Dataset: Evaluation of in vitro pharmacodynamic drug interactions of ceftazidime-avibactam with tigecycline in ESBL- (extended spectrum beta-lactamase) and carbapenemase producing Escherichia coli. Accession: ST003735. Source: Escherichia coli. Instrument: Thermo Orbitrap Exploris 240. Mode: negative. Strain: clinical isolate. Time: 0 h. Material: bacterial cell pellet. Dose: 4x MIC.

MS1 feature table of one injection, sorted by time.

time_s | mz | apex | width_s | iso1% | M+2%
340 | 176.8264 | 1.6e5 | 14 | - | -
341 | 111.0201 | 3.4e5 | 32 | - | -
341 | 297.1984 | 1.4e5 | 10 | - | -
341 | 343.1661 | 1.3e5 | 11 | - | -
341 | 171.8345 | 1.2e5 | 38 | - | -
341 | 239.9877 | 8.1e4 | 9 | - | -
341 | 219.1078 | 6.2e5 | 14 | - | -
341 | 201.8484 | 2.8e5 | 29 | - | -
341 | 222.0823 | 1.5e5 | 18 | - | -
341 | 136.1077 | 1.5e5 | 12 | - | -
342 | 197.8524 | 1.7e6 | 32 | - | -
342 | 136.1014 | 8.2e5 | 6 | - | -
342 | 172.8321 | 3.0e5 | 21 | - | -
342 | 199.8514 | 2.4e5 | 31 | - | -
342 | 295.0939 | 1.9e5 | 14 | - | -
342 | 270.9716 | 1.7e5 | 11 | - | -
342 | 313.1725 | 1.2e5 | 10 | - | -
342 | 392.1558 | 7.6e4 | 10 | - | -
343 | 172.8305 | 1.2e6 | 31 | - | -
343 | 235.0817 | 2.8e5 | 16 | - | -
343 | 279.1163 | 2.8e5 | 14 | 15 | 15
343 | 176.8270 | 1.3e5 | 5 | - | -
343 | 136.1013 | 8.1e5 | 2 | - | -
343 | 174.8292 | 4.5e5 | 20 | - | -
343 | 199.8494 | 4.5e5 | 28 | 18 | -
345 | 173.8315 | 1.3e5 | 41 | - | -
345 | 61.0182 | 2.1e6 | 7 | - | -
345 | 162.9401 | 9.1e4 | 62 | - | -
346 | 146.9661 | 2.1e6 | 9 | - | -
346 | 187.0101 | 9.1e4 | 93 | - | -
347 | 201.0257 | 1.8e6 | 56 | - | -
348 | 136.1013 | 2.9e5 | 9 | - | -
349 | 89.0245 | 3.4e5 | 77 | - | -
350 | 61.0181 | 2.1e6 | 6 | - | -
350 | 176.0930 | 5.7e5 | 3 | - | -
350 | 179.0382 | 8.5e4 | 2 | - | -
351 | 201.0256 | 1.9e6 | 2 | - | -
351 | 296.0737 | 2.5e5 | 8 | 9 | -
351 | 269.0547 | 1.0e5 | 8 | - | -
352 | 133.9919 | 7.8e4 | 21 | - | -
353 | 154.0578 | 4.9e5 | 5 | - | -
353 | 180.9237 | 2.1e5 | 19 | - | -
353 | 176.0930 | 1.3e6 | 4 | - | -
353 | 155.8743 | 8.2e4 | 21 | - | -
354 | 141.0171 | 1.5e6 | 24 | - | -
354 | 233.0781 | 8.8e4 | 8 | - | -
355 | 202.0292 | 1.3e5 | 71 | - | -
355 | 179.0383 | 8.2e4 | 8 | - | -
355 | 61.0181 | 2.1e6 | 3 | - | -
356 | 176.0930 | 1.6e6 | 3 | - | -
358 | 154.0577 | 8.3e5 | 5 | - | -
358 | 236.9715 | 8.7e4 | 62 | - | -
358 | 89.0245 | 6.0e5 | 16 | - | -
359 | 176.0930 | 1.9e6 | 4 | 7 | 1
359 | 132.8680 | 7.0e5 | 24 | - | -
359 | 136.8634 | 1.7e5 | 14 | - | -
359 | 236.1055 | 1.0e5 | 16 | - | -
359 | 102.0562 | 1.8e5 | 13 | - | -
359 | 147.0664 | 8.4e4 | 14 | - | -
360 | 61.0181 | 2.1e6 | 6 | - | -
361 | 201.0257 | 2.0e6 | 10 | 11 | -
361 | 182.9216 | 7.5e4 | 17 | - | -
362 | 61.0182 | 2.1e6 | 4 | - | -
362 | 234.9760 | 2.2e5 | 75 | - | -
362 | 244.9655 | 1.1e5 | 67 | - | -
362 | 213.1247 | 1.0e5 | 14 | 13 | -
363 | 217.0032 | 1.4e6 | 81 | 6 | 1
363 | 187.1090 | 1.5e5 | 9 | 9 | -
363 | 61.0181 | 2.1e6 | 6 | - | -
363 | 156.9910 | 5.7e5 | 46 | - | -
364 | 235.9739 | 3.6e5 | 94 | - | -
364 | 240.9698 | 2.9e5 | 71 | 9 | -
365 | 146.9661 | 1.3e6 | 3 | - | -
366 | 61.0182 | 2.2e6 | 3 | - | -
366 | 80.9169 | 2.0e5 | 3 | - | -
366 | 106.0412 | 1.4e5 | 3 | - | -
367 | 137.1047 | 1.6e6 | 28 | - | -
367 | 78.9189 | 2.9e5 | 3 | - | -
368 | 61.0181 | 2.2e6 | 5 | - | -
368 | 176.8263 | 1.5e5 | 4 | - | -
368 | 167.8518 | 1.1e5 | 7 | - | -
369 | 308.6763 | 8.3e4 | 4 | - | -
369 | 165.8946 | 7.6e4 | 7 | - | -
370 | 212.7859 | 1.6e6 | 6 | - | -
370 | 260.7306 | 1.6e6 | 4 | 5 | 59
370 | 258.7330 | 1.4e6 | 4 | - | -
370 | 241.8024 | 7.5e5 | 6 | 5 | 70
370 | 222.7650 | 6.5e5 | 5 | - | -
370 | 256.7354 | 5.9e5 | 4 | - | -
370 | 224.7630 | 5.5e5 | 5 | - | -
370 | 78.9190 | 4.8e5 | 5 | - | -
370 | 239.8049 | 4.7e5 | 6 | - | -
370 | 73.0296 | 4.5e5 | 5 | - | -
370 | 80.9169 | 4.5e5 | 6 | - | -
370 | 220.7670 | 2.8e5 | 5 | - | -
370 | 264.7264 | 2.8e5 | 4 | - | -
370 | 304.6805 | 2.3e5 | 4 | - | -
370 | 302.6827 | 1.9e5 | 4 | - | -
370 | 285.7521 | 1.8e5 | 4 | - | -
370 | 287.7497 | 1.7e5 | 4 | 10 | 61
370 | 306.6783 | 1.7e5 | 4 | - | -
370 | 169.8498 | 1.4e5 | 6 | - | -
370 | 226.7611 | 1.2e5 | 5 | - | -
370 | 283.7543 | 8.1e4 | 4 | - | -
370 | 218.7783 | 9.7e5 | 6 | 8 | 35
370 | 203.0233 | 2.7e5 | 84 | - | -
370 | 245.7983 | 2.0e5 | 5 | - | -
371 | 201.0257 | 1.9e6 | 35 | - | -
371 | 178.8156 | 8.3e5 | 9 | - | -
371 | 176.8175 | 5.7e5 | 9 | - | -
371 | 163.8967 | 1.0e5 | 6 | - | -
371 | 179.0383 | 1.0e5 | 9 | - | -
371 | 172.8321 | 3.3e5 | 8 | - | -
371 | 333.8718 | 2.9e5 | 6 | 9 | 70
371 | 180.8130 | 2.8e5 | 9 | - | -
371 | 331.8743 | 1.4e5 | 6 | - | -
371 | 182.8107 | 7.6e4 | 9 | - | -
372 | 148.0440 | 6.6e5 | 4 | - | -
372 | 337.8674 | 8.9e4 | 6 | - | -
373 | 282.0846 | 1.6e6 | 7 | 10 | 1
373 | 156.0536 | 2.9e5 | 5 | - | -
373 | 170.8365 | 7.7e4 | 3 | - | -
373 | 345.0806 | 1.3e5 | 7 | 20 | -
374 | 136.8633 | 1.5e5 | 3 | - | -
375 | 61.0182 | 2.2e6 | 14 | - | -
375 | 153.0544 | 4.3e5 | 6 | - | -
375 | 356.1721 | 1.9e5 | 17 | 28 | -
375 | 293.9175 | 2.0e5 | 9 | - | -
375 | 347.0789 | 1.6e5 | 9 | - | -
375 | 255.0093 | 9.7e4 | 14 | - | -
375 | 407.0915 | 9.2e4 | 7 | - | -
375 | 155.0572 | 8.9e4 | 11 | - | -
375 | 281.9108 | 8.2e4 | 9 | - | -
376 | 148.0440 | 1.0e6 | 9 | 6 | -
376 | 236.0608 | 4.5e5 | 15 | - | -
376 | 252.0348 | 2.1e5 | 15 | - | -
376 | 296.0694 | 2.1e5 | 12 | - | -
376 | 391.1137 | 8.4e4 | 10 | - | -
376 | 156.0621 | 7.5e4 | 5 | - | -
377 | 289.9216 | 1.0e6 | 9 | 7 | 45
377 | 287.9246 | 8.8e5 | 9 | - | -
377 | 153.0545 | 4.6e5 | 6 | - | -
377 | 156.0536 | 4.6e5 | 8 | - | -
377 | 239.0354 | 2.9e5 | 14 | - | -
377 | 331.1048 | 2.2e5 | 9 | - | -
377 | 153.0608 | 1.6e5 | 11 | 12 | -
377 | 312.0470 | 1.5e5 | 13 | - | -
377 | 105.0510 | 1.2e5 | 11 | - | -
377 | 283.9077 | 1.2e5 | 8 | - | -
377 | 235.9538 | 8.4e4 | 9 | - | -
378 | 132.8680 | 8.1e5 | 16 | - | -
378 | 171.8344 | 2.6e5 | 13 | - | -
378 | 136.8634 | 2.1e5 | 6 | - | -
378 | 242.9667 | 1.6e5 | 76 | 17 | -
378 | 351.9709 | 1.4e5 | 6 | - | -
378 | 212.0164 | 1.3e5 | 14 | - | -
378 | 322.0774 | 1.1e5 | 6 | - | -
378 | 162.9401 | 9.8e4 | 26 | - | -
378 | 437.2147 | 7.8e4 | 4 | 26 | -
379 | 281.0992 | 1.9e6 | 6 | 9 | 2
379 | 254.0803 | 1.8e5 | 6 | 9 | 39
379 | 353.9678 | 1.7e5 | 6 | 12 | 55
379 | 134.8651 | 3.6e5 | 16 | - | -
379 | 130.0876 | 2.4e5 | 28 | - | -
380 | 176.8263 | 3.6e5 | 11 | - | -
380 | 88.0405 | 7.9e4 | 12 | - | -
381 | 73.0296 | 4.8e5 | 8 | - | -
382 | 89.0245 | 6.9e5 | 12 | - | -
383 | 136.8634 | 1.4e5 | 21 | - | -
383 | 119.9471 | 8.2e4 | 19 | - | -
383 | 156.9911 | 5.6e5 | 8 | - | -
383 | 174.8273 | 4.8e5 | 32 | - | -
384 | 171.8345 | 3.2e5 | 5 | - | -
384 | 61.0182 | 2.1e6 | 3 | - | -
384 | 173.8315 | 3.3e5 | 16 | - | -
384 | 170.8362 | 1.4e5 | 3 | - | -
386 | 73.0296 | 4.5e5 | 4 | - | -
386 | 121.0886 | 1.8e5 | 16 | - | -
386 | 61.0182 | 2.1e6 | 2 | - | -
387 | 141.0171 | 1.8e6 | 36 | - | -
387 | 197.8524 | 1.7e6 | 29 | 7 | 26
387 | 146.9662 | 1.6e6 | 21 | - | -
387 | 174.8292 | 1.2e6 | 31 | - | -
387 | 201.8484 | 3.2e5 | 21 | - | -
388 | 176.8264 | 4.5e5 | 21 | - | -
388 | 195.8554 | 1.4e6 | 29 | - | -
389 | 61.0182 | 2.2e6 | 6 | - | -
389 | 175.8285 | 1.2e5 | 28 | - | -
389 | 179.0384 | 9.5e4 | 24 | - | -
389 | 132.8681 | 4.8e5 | 7 | - | -
391 | 73.0296 | 5.1e5 | 3 | - | -
391 | 173.8315 | 3.3e5 | 6 | 15 | -
392 | 213.1247 | 7.5e4 | 14 | - | -
393 | 61.0184 | 2.1e6 | 3 | - | -
394 | 160.0618 | 1.2e5 | 4 | - | -
395 | 156.9911 | 5.3e5 | 6 | - | -
396 | 141.0171 | 1.6e6 | 10 | - | -
396 | 132.8681 | 4.4e5 | 6 | - | -
396 | 171.8345 | 2.8e5 | 8 | - | -
398 | 61.0182 | 2.1e6 | 7 | - | -
398 | 73.0296 | 5.8e5 | 10 | - | -
399 | 61.0182 | 1.9e6 | 3 | - | -
401 | 61.0182 | 2.0e6 | 4 | - | -
401 | 156.9911 | 5.4e5 | 8 | - | -
403 | 121.0886 | 1.2e6 | 4 | - | -
405 | 132.8681 | 5.1e5 | 8 | - | -
405 | 288.1931 | 1.1e6 | 6 | 13 | -
405 | 264.1486 | 8.3e5 | 6 | 10 | 30
405 | 228.1719 | 1.3e5 | 6 | 12 | -
406 | 291.1677 | 6.3e5 | 6 | 12 | -
406 | 136.8634 | 1.2e5 | 6 | - | -
406 | 106.0412 | 9.0e4 | 2 | - | -
407 | 304.0975 | 9.7e4 | 11 | 14 | -
408 | 116.0719 | 1.8e6 | 4 | - | -
410 | 179.0383 | 9.0e4 | 6 | - | -
410 | 61.0182 | 2.1e6 | 4 | - | -
410 | 168.8365 | 1.6e6 | 8 | - | -
411 | 213.1247 | 3.0e5 | 6 | 14 | -
411 | 132.8682 | 4.2e5 | 4 | - | -
411 | 120.0853 | 3.9e5 | 5 | - | -
412 | 146.9661 | 1.5e6 | 6 | - | -
413 | 61.0182 | 2.1e6 | 4 | - | -
414 | 120.0853 | 4.6e5 | 4 | - | -
415 | 194.9061 | 2.1e5 | 11 | - | -
416 | 203.0918 | 2.7e5 | 13 | - | -
416 | 117.0752 | 1.9e5 | 12 | 8 | 26
416 | 356.1722 | 1.9e5 | 16 | 27 | -
416 | 136.8634 | 1.3e5 | 13 | - | -
416 | 179.0383 | 1.1e5 | 6 | - | -
416 | 198.0750 | 8.0e4 | 14 | - | -
416 | 122.0856 | 8.0e4 | 12 | - | -
416 | 61.0182 | 2.1e6 | 4 | - | -
416 | 134.8948 | 9.4e5 | 11 | - | -
416 | 143.0352 | 1.5e5 | 3 | - | -
416 | 219.0657 | 1.2e5 | 14 | - | -
416 | 171.8342 | 1.0e5 | 4 | - | -
416 | 173.8314 | 9.6e4 | 4 | - | -
417 | 136.8919 | 2.8e5 | 16 | - | -
418 | 121.0916 | 7.9e4 | 6 | - | -
418 | 116.9287 | 1.0e5 | 20 | - | -
419 | 137.1047 | 5.2e5 | 9 | - | -
419 | 65.0146 | 1.9e5 | 61 | - | -
419 | 119.9472 | 1.6e5 | 34 | - | -
419 | 135.8950 | 1.1e5 | 15 | - | -
420 | 209.9492 | 1.4e6 | 3 | 11 | 13
420 | 169.8338 | 2.6e5 | 4 | - | -
420 | 167.8369 | 2.6e5 | 4 | - | -
420 | 127.0015 | 1.5e5 | 94 | - | -
420 | 182.9302 | 1.3e5 | 3 | - | -
420 | 192.8565 | 1.1e5 | 9 | - | -
420 | 179.0383 | 1.1e5 | 4 | - | -
421 | 171.0665 | 1.0e6 | 4 | 8 | -
421 | 73.0296 | 7.7e5 | 36 | - | -
421 | 103.0402 | 3.1e5 | 4 | - | -
421 | 61.0182 | 2.0e6 | 4 | - | -
421 | 208.9348 | 4.4e5 | 4 | - | -
421 | 286.9122 | 2.9e5 | 3 | - | -
421 | 210.9318 | 1.8e5 | 4 | - | -
421 | 313.9313 | 1.6e5 | 3 | 19 | -
421 | 232.9249 | 1.6e5 | 3 | - | -
421 | 250.9818 | 1.5e5 | 3 | - | -
421 | 235.9538 | 1.5e5 | 4 | - | -
421 | 288.9092 | 1.2e5 | 3 | - | -
421 | 172.9581 | 1.0e5 | 6 | - | -
421 | 187.1091 | 8.6e4 | 6 | - | -
421 | 171.8319 | 7.7e4 | 4 | - | -
422 | 278.0007 | 9.5e4 | 3 | - | -
423 | 119.0730 | 3.7e5 | 3 | - | -
423 | 165.8376 | 3.1e5 | 6 | - | -
423 | 190.8595 | 1.7e5 | 10 | - | -
423 | 167.8346 | 1.1e5 | 6 | - | -
423 | 179.0383 | 1.0e5 | 2 | - | -
423 | 163.8406 | 3.2e5 | 7 | - | -
424 | 171.8344 | 2.1e5 | 4 | - | -
425 | 132.8680 | 5.3e5 | 8 | - | -
425 | 158.9393 | 1.2e5 | 24 | - | -
425 | 179.0383 | 1.1e5 | 6 | - | -
426 | 187.0101 | 9.4e4 | 24 | - | -
427 | 136.8634 | 1.5e5 | 8 | - | -
428 | 114.0562 | 1.4e6 | 4 | - | -
428 | 120.0853 | 7.8e4 | 8 | - | -
429 | 283.0289 | 8.6e4 | 16 | - | -
429 | 158.9892 | 7.9e4 | 16 | - | -
430 | 171.8345 | 3.4e5 | 7 | - | -
430 | 267.1465 | 7.8e4 | 6 | - | -
430 | 146.9662 | 9.1e5 | 4 | - | -
430 | 137.1047 | 5.3e5 | 27 | - | -
430 | 179.0384 | 1.3e5 | 11 | - | -
431 | 61.0182 | 2.2e6 | 11 | - | -
431 | 132.8681 | 5.4e5 | 6 | - | -
431 | 170.8361 | 1.7e5 | 2 | - | -
431 | 218.0066 | 1.2e5 | 17 | - | -
431 | 202.0265 | 2.9e5 | 20 | - | -
431 | 199.8494 | 1.9e5 | 15 | - | -
431 | 115.0596 | 1.0e5 | 13 | - | -
431 | 217.0500 | 8.9e4 | 11 | - | -
431 | 196.0594 | 7.9e4 | 11 | - | -
432 | 252.9399 | 3.5e5 | 9 | - | -
432 | 118.0697 | 1.6e5 | 11 | - | -
432 | 258.9327 | 8.4e4 | 8 | - | -
433 | 195.8555 | 6.1e5 | 15 | - | -
433 | 254.9369 | 4.1e5 | 9 | 8 | 38
433 | 171.8344 | 4.0e5 | 2 | - | -
433 | 247.9231 | 1.7e5 | 9 | - | -
433 | 240.9699 | 2.2e5 | 16 | - | -
433 | 249.9201 | 2.1e5 | 10 | 11 | 34
433 | 199.8514 | 1.3e5 | 14 | - | -
433 | 261.0847 | 1.3e5 | 11 | - | -
433 | 236.9715 | 9.1e4 | 16 | - | -
434 | 114.0562 | 2.1e6 | 6 | - | -
434 | 156.9911 | 9.9e5 | 17 | - | -
434 | 235.9739 | 4.0e5 | 18 | - | -
434 | 277.1196 | 7.8e4 | 5 | - | -
435 | 197.8524 | 8.1e5 | 15 | - | -
435 | 201.8484 | 1.3e5 | 15 | - | -
435 | 146.9662 | 8.1e5 | 5 | - | -
435 | 234.9761 | 2.2e5 | 17 | - | -
435 | 244.9655 | 1.0e5 | 15 | - | -
436 | 114.0562 | 2.1e6 | 3 | - | -
436 | 217.0033 | 1.8e6 | 18 | - | -
436 | 203.0233 | 3.5e5 | 19 | - | -
437 | 141.0172 | 2.2e6 | 2 | - | -
437 | 247.9440 | 3.2e5 | 8 | - | -
437 | 249.9411 | 1.9e5 | 8 | - | -
437 | 365.8961 | 1.6e5 | 4 | - | -
437 | 261.8926 | 1.5e5 | 6 | - | -
437 | 242.9272 | 1.4e5 | 9 | - | -
437 | 242.9667 | 1.3e5 | 15 | - | -
437 | 367.8930 | 1.3e5 | 4 | - | -
437 | 170.8289 | 1.0e5 | 6 | - | -
437 | 244.9242 | 9.4e4 | 11 | - | -
437 | 297.8693 | 8.6e4 | 6 | - | -
437 | 299.8663 | 7.9e4 | 6 | - | -
438 | 61.0182 | 2.2e6 | 9 | - | -
438 | 201.8023 | 3.2e5 | 4 | - | -
438 | 187.8613 | 1.8e5 | 6 | - | -
438 | 193.8158 | 1.7e5 | 4 | - | -
438 | 189.8584 | 1.4e5 | 5 | - | -
438 | 85.9997 | 8.5e4 | 86 | - | -
438 | 515.1751 | 7.3e4 | 10 | - | -
438 | 114.0562 | 1.3e6 | 3 | - | -
438 | 164.8364 | 9.6e5 | 3 | - | -
438 | 132.8681 | 9.6e5 | 7 | - | -
438 | 153.8689 | 6.5e5 | 4 | - | -
438 | 155.8659 | 4.5e5 | 4 | - | -
438 | 134.8663 | 2.6e5 | 14 | - | -
438 | 136.8634 | 2.4e5 | 16 | - | -
438 | 190.8596 | 2.2e5 | 5 | - | -
438 | 135.8950 | 1.8e5 | 8 | - | -
438 | 192.8565 | 1.4e5 | 4 | - | -
438 | 154.8690 | 8.7e4 | 4 | - | -
439 | 141.0172 | 2.0e6 | 4 | - | -
439 | 134.8949 | 1.6e6 | 6 | - | -
439 | 176.8263 | 1.5e6 | 7 | - | -
439 | 173.8315 | 1.1e6 | 6 | 1 | 30
439 | 134.8651 | 5.7e5 | 8 | - | -
439 | 136.8919 | 4.6e5 | 16 | - | -
439 | 329.1530 | 3.1e5 | 4 | 21 | 35
439 | 229.0832 | 2.1e5 | 6 | - | -
439 | 178.8233 | 1.6e5 | 6 | - | -
439 | 328.1689 | 9.6e4 | 7 | - | -
439 | 96.9698 | 9.0e4 | 26 | - | -
439 | 243.0277 | 7.5e4 | 7 | - | -
439 | 178.8267 | 7.3e4 | 4 | - | -
440 | 174.8273 | 1.2e6 | 7 | - | -
440 | 189.8616 | 3.3e5 | 3 | - | -
440 | 294.1795 | 2.3e5 | 6 | 9 | -
440 | 191.8587 | 1.5e5 | 4 | - | -
440 | 514.6735 | 1.4e5 | 17 | - | -
440 | 263.8897 | 1.3e5 | 5 | - | -
440 | 171.8320 | 8.2e4 | 8 | - | -
440 | 128.8924 | 1.6e6 | 2 | - | -
440 | 167.8347 | 1.6e6 | 11 | 4 | 11
440 | 159.9057 | 1.2e6 | 3 | 8 | 9
440 | 166.8352 | 1.2e6 | 4 | 15 | 43
440 | 255.8223 | 1.2e6 | 4 | - | -
440 | 257.8194 | 1.1e6 | 4 | - | -
440 | 166.8369 | 7.0e5 | 5 | - | -
440 | 164.8364 | 6.7e5 | 3 | - | -
440 | 259.8164 | 3.8e5 | 4 | - | -
440 | 159.8454 | 3.8e5 | 28 | - | -
440 | 194.9061 | 3.4e5 | 4 | - | -
440 | 265.0380 | 1.8e5 | 3 | - | -
440 | 219.8456 | 1.4e5 | 4 | - | -
440 | 221.8427 | 9.4e4 | 5 | - | -
440 | 256.8223 | 9.3e4 | 3 | - | -
440 | 207.9790 | 8.5e4 | 3 | - | -
440 | 240.0149 | 8.4e4 | 4 | - | -
440 | 213.8800 | 7.7e4 | 5 | - | -
441 | 161.8425 | 4.1e5 | 29 | - | -
441 | 186.9250 | 2.9e5 | 4 | - | -
441 | 212.9958 | 1.8e5 | 4 | - | -
441 | 206.9747 | 1.1e5 | 4 | - | -
441 | 214.9929 | 1.0e5 | 5 | - | -
441 | 170.8393 | 9.2e4 | 6 | - | -
441 | 203.1040 | 7.3e4 | 4 | - | -
442 | 179.9558 | 1.6e5 | 7 | 22 | 51
442 | 132.8681 | 7.3e5 | 23 | - | -
445 | 144.8699 | 1.9e5 | 19 | - | -
445 | 134.8838 | 1.6e5 | 11 | - | -
